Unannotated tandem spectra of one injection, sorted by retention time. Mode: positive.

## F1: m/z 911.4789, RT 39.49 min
mzs: [124.9370, 171.1372, 176.9916, 227.1998, 309.2775, 373.2101, 509.2021, 527.2123, 561.2549, 583.2376, 911.4770]
intensities: [1, 3, 2, 2, 2, 2, 26, 18, 1, 3, 100]

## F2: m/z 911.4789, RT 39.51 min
mzs: [509.2774, 510.2488, 527.3127]
intensities: [100, 21, 4]

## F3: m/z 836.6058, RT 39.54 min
mzs: [171.1372, 184.0726, 207.9971, 227.1995, 283.2621]
intensities: [13, 5, 6, 100, 13]

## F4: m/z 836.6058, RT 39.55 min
mzs: [227.2042, 227.9268, 283.2781, 357.1439, 509.3710, 651.6787, 749.5518, 777.7765, 818.7075, 819.7729, 836.6145]
intensities: [100, 3, 16, 4, 7, 30, 14, 5, 5, 23, 9]

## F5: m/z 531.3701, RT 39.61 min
mzs: [209.2337, 221.1948, 297.2160, 405.4857, 406.7131, 419.3838, 446.4945, 457.4580, 459.3740, 471.2796, 473.4786, 474.8843, 475.4866, 486.4563, 487.4736, 489.5817, 495.7405, 496.4576, 499.4259, 512.5149, 513.4639, 514.4643]
intensities: [4, 15, 5, 4, 4, 4, 5, 13, 4, 10, 25, 15, 36, 16, 11, 5, 9, 4, 5, 14, 100, 18]

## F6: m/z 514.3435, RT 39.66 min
mzs: [402.2943, 458.3543, 496.4948, 497.4592]
intensities: [17, 100, 3, 5]

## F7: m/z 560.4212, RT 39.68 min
mzs: [292.2294, 441.4390, 442.4913, 449.3561, 461.3991, 473.4217, 486.4604, 487.4052, 497.4622, 498.4344, 500.4908, 501.6761, 502.5993, 503.4588, 504.5125, 515.7511, 517.4979, 525.2338, 528.6954, 541.6330, 542.5310, 543.5200]
intensities: [7, 6, 13, 6, 7, 38, 6, 7, 6, 10, 17, 15, 16, 10, 16, 15, 11, 15, 8, 47, 100, 59]

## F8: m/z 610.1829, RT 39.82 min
mzs: [149.0444, 167.0549, 221.0836, 239.0941, 266.9982, 281.0504, 285.0089, 299.0610, 344.9752, 355.0688, 400.9837, 415.0355, 418.9942]
intensities: [20, 6, 30, 16, 4, 14, 35, 26, 6, 100, 13, 10, 10]

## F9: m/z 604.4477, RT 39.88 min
mzs: [132.0505, 265.2449, 340.7614, 376.2558, 399.3291, 472.5284, 474.5045, 481.3022, 487.4044, 516.3905, 519.2072, 541.3862, 544.4761, 545.5945, 546.5508, 558.5417, 559.5292, 568.6752, 569.5428, 572.4452, 586.4684, 587.4225]
intensities: [91, 7, 8, 7, 7, 6, 12, 7, 6, 6, 14, 6, 19, 8, 12, 11, 6, 9, 9, 6, 100, 55]

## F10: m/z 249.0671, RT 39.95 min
mzs: [118.0843, 132.0692, 231.2466]
intensities: [21, 100, 17]

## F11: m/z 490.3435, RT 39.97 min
mzs: [122.9718, 317.3673, 331.3221, 373.3188, 379.3793, 389.4463, 401.2913, 403.2880, 417.4475, 421.6792, 431.4438, 435.4444, 445.5033, 449.5081, 455.5554, 456.4956, 459.5105, 463.7085, 472.5612, 473.5312, 474.4923, 483.1465]
intensities: [4, 5, 3, 5, 3, 6, 4, 11, 4, 4, 15, 5, 6, 4, 9, 3, 5, 4, 7, 100, 13, 11]

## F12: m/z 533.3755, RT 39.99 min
mzs: [459.4811, 473.4601, 474.3908, 475.4525, 489.5707, 514.5303, 515.4858, 516.4378]
intensities: [6, 69, 100, 15, 3, 3, 49, 14]

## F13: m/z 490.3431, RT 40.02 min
mzs: [249.1981, 298.3176, 329.2964, 357.9784, 402.1035, 403.2231, 416.3569, 418.4968, 420.4317, 427.1127, 430.3626, 433.0120, 434.1758, 446.3088, 454.5025, 455.3566, 459.4335, 461.5484, 472.4909, 473.4699, 481.4023, 482.3231]
intensities: [5, 7, 6, 10, 9, 11, 6, 10, 6, 7, 21, 8, 14, 9, 10, 19, 8, 7, 100, 98, 6, 5]

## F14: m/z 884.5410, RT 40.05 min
mzs: [227.2122, 505.4461, 506.6729, 542.6240, 683.6035, 699.5599, 764.5334, 787.0764, 790.8584, 794.6172, 797.6882, 798.5216, 799.6412, 824.6610, 825.8962, 826.8131, 828.6948, 840.3401, 848.7422, 849.8945, 866.7374, 867.8671]
intensities: [34, 13, 13, 12, 14, 42, 21, 14, 21, 11, 100, 13, 31, 25, 26, 39, 16, 17, 12, 11, 84, 35]

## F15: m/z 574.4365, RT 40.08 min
mzs: [199.2534, 227.2178, 256.3116, 373.2047, 450.6716, 473.3048, 489.4211, 511.4985, 514.5140, 515.4037, 516.4542, 517.3361, 518.4042, 538.5421, 539.5286, 541.5851, 542.5452, 555.6804, 556.5461, 557.4773, 565.4131, 567.2276]
intensities: [7, 24, 18, 7, 8, 59, 21, 9, 15, 33, 97, 20, 32, 10, 18, 7, 9, 48, 100, 42, 32, 12]

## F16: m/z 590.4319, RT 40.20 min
mzs: [504.8824, 530.5577, 531.4269, 558.5005, 571.5830, 572.5416, 573.4551]
intensities: [4, 8, 3, 6, 3, 24, 100]

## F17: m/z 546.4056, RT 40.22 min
mzs: [333.8542, 401.3959, 417.4245, 420.2870, 446.6882, 461.3797, 472.5335, 473.4041, 474.5211, 486.4862, 487.4961, 488.5172, 489.4477, 490.3864, 500.4926, 510.7779, 511.5515, 527.8314, 528.7167, 529.4697, 530.4733, 537.7796]
intensities: [3, 3, 5, 4, 4, 4, 7, 99, 10, 5, 5, 5, 3, 19, 4, 5, 4, 8, 40, 100, 5, 4]

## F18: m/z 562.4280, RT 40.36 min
mzs: [329.2038, 362.1717, 363.1343, 431.3396, 467.1494, 475.0500, 476.2645, 501.4784, 502.4221, 503.4534, 504.4351, 505.4427, 506.4145, 518.3725, 520.4526, 526.7128, 534.5964, 543.6365, 544.5519, 545.3204, 546.0744, 553.3206]
intensities: [7, 8, 8, 7, 86, 22, 11, 9, 17, 8, 15, 8, 11, 7, 6, 10, 9, 15, 100, 42, 10, 9]

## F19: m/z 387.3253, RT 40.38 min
mzs: [173.1788, 201.1122, 202.0694, 219.1165, 331.2405, 369.3889, 370.4360]
intensities: [5, 100, 5, 9, 5, 20, 37]

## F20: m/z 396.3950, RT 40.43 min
mzs: [249.3070, 267.3187, 276.2526, 284.3471, 308.2578, 309.2146, 310.3734, 323.2876, 324.2975, 336.3711, 337.3425, 338.3555, 350.3418, 354.4102, 361.3635, 364.3867, 368.3712, 378.3890, 379.2962]
intensities: [4, 3, 3, 27, 3, 4, 10, 7, 3, 6, 6, 9, 10, 7, 4, 7, 17, 100, 25]

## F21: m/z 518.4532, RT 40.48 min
mzs: [251.2474, 363.3590, 406.3814, 473.3726, 500.4843, 501.4470]
intensities: [3, 7, 67, 100, 5, 4]

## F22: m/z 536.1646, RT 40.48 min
mzs: [147.0651, 149.0443, 167.0549, 221.0834, 223.0628, 225.0420, 239.0941, 281.0503, 299.0609, 326.9644, 341.0167, 344.9751, 359.0273, 415.0351]
intensities: [4, 62, 19, 11, 9, 8, 8, 62, 100, 8, 7, 34, 15, 19]

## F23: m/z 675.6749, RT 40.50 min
mzs: [114.9489, 123.9989, 156.1789, 184.0726, 185.0771, 192.0204, 256.2478, 309.1241, 309.2806, 389.8212, 435.9021, 518.4542, 521.8022, 657.5112]
intensities: [5, 4, 5, 100, 17, 5, 4, 4, 6, 4, 4, 7, 5, 5]

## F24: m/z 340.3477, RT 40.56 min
mzs: [97.1302, 109.1352, 138.1697, 143.1631, 157.1342, 163.1504, 178.2152, 185.2296, 198.2357, 213.2355, 214.2610, 241.3067, 269.3138, 284.3533, 305.3698]
intensities: [4, 4, 3, 3, 3, 4, 3, 6, 5, 5, 4, 8, 8, 7, 100]

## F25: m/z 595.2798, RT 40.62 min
mzs: [239.2155, 322.0517, 535.4104, 537.1455, 576.6697, 578.1995]
intensities: [23, 22, 4, 3, 6, 100]

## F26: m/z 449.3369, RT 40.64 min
mzs: [123.0701, 193.1901, 291.2630, 361.3811, 379.2664, 389.2695, 391.3724, 392.4453, 393.3727, 403.4857, 405.4099, 417.4353, 419.4511, 431.4845, 432.4261, 433.1957]
intensities: [4, 3, 4, 4, 3, 9, 8, 7, 6, 6, 4, 4, 18, 100, 12, 6]

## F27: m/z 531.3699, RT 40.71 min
mzs: [227.2379, 255.2307, 355.9046, 403.3506, 419.4403, 443.4799, 446.3326, 455.4200, 457.4468, 459.4590, 471.3374, 472.7778, 473.5266, 475.4020, 485.5344, 487.3926, 494.6054, 495.6068, 499.5230, 512.6255, 513.5955, 514.5065]
intensities: [11, 16, 6, 17, 8, 8, 8, 8, 14, 27, 19, 9, 19, 68, 11, 13, 8, 10, 7, 16, 100, 14]

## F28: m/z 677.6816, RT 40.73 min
mzs: [338.4082, 339.4145, 340.3885, 619.6774, 621.5192, 659.6038, 660.5145, 661.6509]
intensities: [52, 100, 50, 3, 4, 12, 4, 5]

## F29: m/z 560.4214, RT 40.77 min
mzs: [360.4298, 378.4042, 399.4087, 417.3005, 447.4280, 473.3904, 475.1269, 486.4969, 489.5413, 499.4313, 500.5629, 501.4357, 502.5177, 505.4963, 515.4163, 516.5791, 517.4498, 524.9020, 541.5323, 542.5305, 543.4266, 544.3070]
intensities: [11, 7, 9, 6, 8, 23, 6, 10, 6, 53, 23, 15, 17, 6, 11, 12, 65, 6, 14, 100, 97, 7]

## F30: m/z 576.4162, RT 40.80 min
mzs: [265.2812, 464.4766, 489.4837, 491.4221, 502.4982, 511.8842, 513.3834, 515.4858, 516.4787, 517.3556, 518.5704, 519.5694, 520.5747, 521.3978, 531.5105, 532.5272, 533.4029, 541.5298, 544.5410, 557.6828, 558.5220, 559.5321]
intensities: [7, 8, 14, 15, 9, 7, 9, 9, 19, 13, 15, 10, 11, 15, 15, 10, 8, 11, 8, 38, 100, 53]

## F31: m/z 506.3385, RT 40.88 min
mzs: [252.1351, 282.1881, 320.3156, 362.4221, 376.4183, 408.2994, 416.1736, 421.3414, 432.3306, 433.2372, 446.4507, 447.3927, 448.5444, 450.3682, 460.5086, 462.4464, 470.4207, 471.3522, 488.4743, 489.3849, 497.9160]
intensities: [4, 4, 3, 5, 3, 12, 3, 4, 4, 3, 13, 5, 8, 5, 4, 3, 14, 9, 100, 26, 8]

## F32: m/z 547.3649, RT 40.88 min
mzs: [95.0853, 199.1683, 227.1994, 377.1853, 433.2509]
intensities: [4, 95, 100, 3, 3]

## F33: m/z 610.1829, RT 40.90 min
mzs: [149.0443, 167.0550, 221.0834, 225.0420, 239.0940, 266.9983, 268.9772, 281.0504, 285.0088, 299.0608, 326.9639, 344.9752, 355.0687, 359.0264, 400.9832, 415.0353, 418.9936]
intensities: [47, 14, 52, 8, 32, 10, 4, 30, 100, 49, 4, 16, 99, 4, 24, 9, 17]

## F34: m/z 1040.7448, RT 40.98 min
mzs: [227.1553, 255.1985, 387.3608, 531.4802, 1023.3152, 1024.0004]
intensities: [58, 100, 5, 5, 10, 20]

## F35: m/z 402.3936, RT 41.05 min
mzs: [97.0512, 99.1245, 109.0810, 111.1343, 113.1395, 115.0701, 123.0779, 125.1624, 133.0849, 151.1479, 165.1766, 169.1463, 283.2341, 319.3323, 344.3338, 351.2849, 357.2607, 358.2838, 366.4041, 367.2679, 384.3181, 385.2750]
intensities: [13, 12, 4, 5, 8, 100, 7, 5, 6, 5, 5, 4, 10, 8, 5, 5, 6, 7, 8, 6, 35, 49]

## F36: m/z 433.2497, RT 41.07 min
mzs: [211.0273, 318.9723, 320.9486, 323.0120, 377.2230, 415.3808, 416.3447]
intensities: [4, 4, 26, 20, 100, 13, 3]

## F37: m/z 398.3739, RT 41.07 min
mzs: [97.1006, 100.0754, 111.0436, 128.0702, 142.0864, 213.0530, 310.3076, 325.3360, 338.3748, 350.3759, 352.3545, 368.3877, 380.3871]
intensities: [3, 5, 7, 16, 3, 3, 3, 7, 11, 4, 4, 27, 100]

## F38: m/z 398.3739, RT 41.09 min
mzs: [299.1971, 338.3699, 363.4378, 380.4478, 381.4217]
intensities: [13, 12, 3, 100, 20]

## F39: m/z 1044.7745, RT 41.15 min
mzs: [227.1994, 255.2307]
intensities: [94, 100]

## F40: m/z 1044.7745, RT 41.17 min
mzs: [227.1559, 255.1997, 256.1179, 271.1738, 299.3292, 343.4145, 359.2982, 387.4095, 1026.9222, 1027.9722, 1044.7589]
intensities: [60, 100, 7, 3, 4, 4, 4, 7, 3, 15, 6]

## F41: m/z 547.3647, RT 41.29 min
mzs: [237.1896, 291.2106, 311.2747, 319.2955, 339.3374, 341.2395, 363.3495, 415.2168, 443.4051, 471.6515, 473.5300, 487.5607, 489.5203, 490.4722, 491.4656, 503.8251, 511.3883, 515.4839, 528.6548, 529.5434, 530.4797, 531.3217]
intensities: [5, 6, 9, 4, 8, 4, 4, 3, 3, 6, 7, 16, 15, 4, 9, 4, 9, 11, 19, 100, 37, 3]

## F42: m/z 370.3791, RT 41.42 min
mzs: [99.0762, 113.0120, 142.1788, 150.9059, 198.1757, 226.2106, 238.1501, 244.2846, 281.2021, 282.2055, 283.3338, 297.2797, 311.2784, 325.3495, 328.3630, 329.2210, 334.3280, 335.3029, 343.2790, 353.4312, 354.2978, 355.1654]
intensities: [7, 8, 13, 9, 8, 9, 8, 9, 24, 25, 8, 10, 22, 20, 33, 11, 10, 36, 16, 100, 11, 9]

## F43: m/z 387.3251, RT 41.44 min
mzs: [173.1702, 201.1089, 201.8976, 219.1933, 331.3374, 352.4327, 369.4059, 370.3857]
intensities: [9, 100, 3, 10, 3, 6, 21, 32]

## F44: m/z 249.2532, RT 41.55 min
mzs: [118.1394, 132.1291, 231.2073]
intensities: [25, 100, 12]

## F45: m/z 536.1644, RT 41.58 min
mzs: [147.0653, 149.0444, 167.0550, 221.0835, 223.0628, 225.0422, 239.0938, 281.0504, 299.0610, 326.9647, 341.0170, 344.9752, 359.0275, 415.0353]
intensities: [3, 63, 20, 11, 9, 8, 7, 61, 100, 8, 8, 33, 14, 20]

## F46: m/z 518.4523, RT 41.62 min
mzs: [251.2790, 264.3097, 291.1238, 363.3533, 364.3682, 405.4686, 406.3644, 407.2698, 458.3733, 462.5006, 473.3563, 483.4049, 500.4777, 501.4336]
intensities: [4, 4, 8, 10, 4, 6, 100, 10, 4, 4, 18, 4, 24, 26]

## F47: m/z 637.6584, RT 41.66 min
mzs: [93.8952, 98.9948, 102.0076, 163.0748, 167.0564, 176.0931, 184.0715, 190.2291, 221.1513, 337.0234, 363.1702, 393.0850, 419.2284, 465.3914, 469.1018, 525.1813, 581.2404, 628.3141, 637.6562]
intensities: [4, 4, 4, 60, 3, 4, 5, 4, 4, 8, 24, 12, 5, 4, 4, 37, 100, 3, 5]

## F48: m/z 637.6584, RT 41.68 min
mzs: [312.3276, 326.3375, 581.4056, 582.3735, 619.4982, 629.3499]
intensities: [21, 100, 46, 6, 7, 3]

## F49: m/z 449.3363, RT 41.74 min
mzs: [165.1931, 389.4194, 393.3570, 403.4780, 405.4138, 421.4649, 431.4232, 432.5006, 433.3181]
intensities: [4, 6, 5, 6, 3, 4, 100, 7, 6]

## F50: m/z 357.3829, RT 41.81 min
mzs: [115.1144, 133.0649, 245.2504, 247.2227, 269.1073, 283.0814, 295.1767, 296.6844, 301.2051, 312.3228, 313.1503, 321.1582, 323.1705, 338.3986, 339.3518, 340.2848, 341.1286]
intensities: [5, 5, 19, 3, 4, 4, 4, 5, 4, 100, 4, 4, 3, 5, 59, 7, 3]

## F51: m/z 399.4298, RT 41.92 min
mzs: [129.0444, 191.1496, 199.1388, 231.2243, 232.2614, 233.2670, 255.2434, 256.1808, 270.2195, 273.2541, 274.2869, 299.1346, 300.3032, 311.3528, 341.1758, 342.3814, 343.2652, 365.3772, 368.4242, 370.4182, 382.3122, 383.3831]
intensities: [8, 35, 6, 7, 11, 8, 37, 35, 6, 11, 14, 35, 38, 26, 17, 8, 9, 24, 6, 8, 78, 100]

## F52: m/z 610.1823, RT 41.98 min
mzs: [149.0443, 167.0548, 221.0835, 239.0940, 266.9980, 281.0502, 285.0088, 299.0609, 344.9749, 355.0686, 400.9834, 415.0353, 418.9940]
intensities: [17, 5, 27, 16, 4, 13, 28, 21, 5, 100, 10, 10, 7]

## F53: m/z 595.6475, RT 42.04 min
mzs: [407.3987, 423.3799, 465.4719, 479.5240, 483.0627, 495.3288, 507.5240, 508.5697, 510.8871, 521.4727, 533.7198, 535.5748, 536.5049, 537.5923, 539.3115, 540.2667, 553.2392, 560.4496, 563.3605, 577.4947, 578.4921, 579.3315]
intensities: [4, 4, 5, 5, 9, 6, 6, 5, 9, 7, 4, 24, 8, 13, 100, 27, 6, 4, 8, 51, 30, 5]

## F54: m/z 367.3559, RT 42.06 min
mzs: [108.9876, 111.1503, 123.1559, 167.2119, 213.2213, 227.2084, 237.2657, 241.2195, 265.2816, 269.2934, 279.0976, 283.2926, 295.2890, 297.3340, 307.3055, 309.3497, 311.2957, 321.3628, 325.3644, 331.3995, 335.4143, 349.3673]
intensities: [3, 3, 3, 3, 5, 3, 6, 4, 4, 5, 4, 12, 4, 7, 5, 10, 11, 6, 4, 15, 9, 100]

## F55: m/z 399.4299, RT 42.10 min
mzs: [129.0572, 199.0802, 231.2157, 255.2010, 267.2205, 269.2971, 273.2429, 299.1984, 311.2652, 343.3973, 363.3205, 369.3960, 371.3129, 381.3771, 382.3079]
intensities: [11, 10, 18, 100, 6, 3, 35, 99, 6, 4, 4, 9, 5, 39, 14]

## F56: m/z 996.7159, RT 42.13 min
mzs: [227.1416, 255.2069, 255.9866, 487.4727, 622.2630, 979.1260, 979.8448]
intensities: [65, 100, 6, 4, 25, 7, 22]

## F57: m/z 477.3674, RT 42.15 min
mzs: [123.0505, 151.1577, 165.1889, 305.2617, 364.6628, 377.7674, 393.1765, 403.3188, 415.4509, 417.4070, 418.4242, 419.4009, 421.4326, 441.5073, 445.4560, 459.4854, 460.3767]
intensities: [4, 3, 4, 5, 4, 4, 4, 4, 4, 13, 3, 5, 8, 9, 5, 100, 37]

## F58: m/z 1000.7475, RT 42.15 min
mzs: [227.1995, 255.2308]
intensities: [100, 100]

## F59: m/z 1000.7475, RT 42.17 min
mzs: [227.2254, 255.2298, 255.9110, 359.2141, 387.4131, 915.6809, 983.1777, 983.8556]
intensities: [61, 100, 5, 6, 8, 7, 5, 17]

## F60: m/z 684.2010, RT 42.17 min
mzs: [149.0441, 167.0544, 184.0724, 221.0831, 223.0628, 225.0417, 239.0937, 266.9983, 281.0501, 285.0083, 299.0602, 324.9839, 341.0163, 342.9969, 355.0680, 359.0268, 400.9824, 418.9927, 429.0876, 474.9961, 552.6058]
intensities: [50, 18, 16, 37, 6, 46, 23, 6, 17, 45, 24, 8, 54, 3, 26, 100, 12, 9, 3, 3, 5]

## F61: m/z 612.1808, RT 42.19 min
mzs: [149.0443, 167.0551, 221.0834, 222.0838, 223.0799, 239.0938, 240.0935, 241.0905, 281.0502, 283.0477, 285.0088, 286.0086, 287.0058, 299.0605, 300.0615, 301.0579, 355.0685, 356.0692, 357.0663, 402.9816, 417.0340, 420.9918]
intensities: [24, 8, 31, 8, 11, 18, 5, 7, 12, 10, 26, 10, 18, 20, 9, 16, 63, 40, 100, 12, 14, 9]

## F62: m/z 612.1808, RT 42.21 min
mzs: [221.1897, 281.0037, 283.0299, 355.1019, 356.1069, 357.1134, 371.2637, 373.1654, 579.2519, 593.5705, 594.5206, 595.3394]
intensities: [6, 4, 4, 52, 34, 100, 4, 8, 8, 6, 10, 14]

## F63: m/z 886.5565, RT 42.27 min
mzs: [413.3135, 485.2831, 509.3464, 603.4490, 626.4042, 701.7753, 798.8586, 799.7404, 800.9846, 801.9098, 812.6934, 826.8539, 827.7284, 828.6779, 842.4512, 850.8760, 852.0017, 852.8926, 854.8046, 868.0756, 868.7910, 869.7412]
intensities: [17, 79, 100, 18, 21, 18, 17, 41, 22, 30, 18, 37, 20, 19, 17, 17, 17, 15, 17, 27, 81, 58]

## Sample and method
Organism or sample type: Homo sapiens
Acquired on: LTQ Orbitrap Velos
Run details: material: primary lung fibroblasts; treatment: mock infection (control); time: 0 h; method: lipidomics LC-MS/MS, HSST3 column, positive mode
Data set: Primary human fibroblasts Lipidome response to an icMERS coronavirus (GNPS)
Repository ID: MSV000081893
